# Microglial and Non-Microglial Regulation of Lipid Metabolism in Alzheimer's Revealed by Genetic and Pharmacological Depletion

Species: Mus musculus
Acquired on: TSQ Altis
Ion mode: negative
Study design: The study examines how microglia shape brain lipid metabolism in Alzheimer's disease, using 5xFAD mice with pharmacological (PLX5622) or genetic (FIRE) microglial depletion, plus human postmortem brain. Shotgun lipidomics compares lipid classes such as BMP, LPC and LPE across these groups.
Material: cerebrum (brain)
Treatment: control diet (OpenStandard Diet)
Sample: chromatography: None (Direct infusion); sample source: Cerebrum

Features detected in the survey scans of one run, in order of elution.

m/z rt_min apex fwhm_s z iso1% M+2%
909.8 0.03 9.1e3 4 - - -
542.7 0.05 1.8e4 12 - - -
850.7 0.05 1.7e4 3 - - -
579.0 0.05 1.4e4 6 - - -
571.7 0.05 1.1e4 4 - - -
641.4 0.05 9.9e3 3 - - -
955.0 0.07 2.8e4 8 - - -
905.0 0.07 2.6e4 4 - - -
820.7 0.07 1.9e4 6 - - -
840.0 0.07 1.6e4 11 - - -
780.9 0.07 1.5e4 4 - - -
769.8 0.07 1.5e4 8 - - -
738.9 0.07 1.3e4 7 - - -
916.0 0.07 1.2e4 4 - - -
520.9 0.07 1.2e4 6 - - -
577.1 0.07 8.3e3 5 - - -
845.5 0.07 8.0e3 4 - - -
617.2 0.07 8.0e3 6 - - -
590.4 0.07 6.4e3 5 - - -
587.2 0.08 2.3e4 6 - - -
863.3 0.08 2.2e4 4 - - -
852.4 0.08 1.8e4 4 - - -
736.9 0.08 1.6e4 9 - - -
668.9 0.08 1.6e4 9 - - -
926.9 0.08 1.6e4 5 - - -
593.2 0.08 1.4e4 4 - - -
747.0 0.08 1.3e4 4 - - -
811.0 0.08 1.3e4 8 - - -
971.2 0.10 2.1e4 7 - - -
549.0 0.10 2.0e4 7 - - -
797.3 0.10 1.6e4 5 - - -
898.7 0.10 1.6e4 4 - - -
660.4 0.10 1.5e4 6 - - -
951.7 0.10 1.4e4 11 - - -
724.2 0.10 1.4e4 6 - - -
682.7 0.10 1.3e4 7 - - -
987.6 0.10 1.3e4 8 - - -
641.2 0.10 1.2e4 4 - - -
731.9 0.10 1.2e4 7 - - -
713.0 0.10 9.7e3 6 - - -
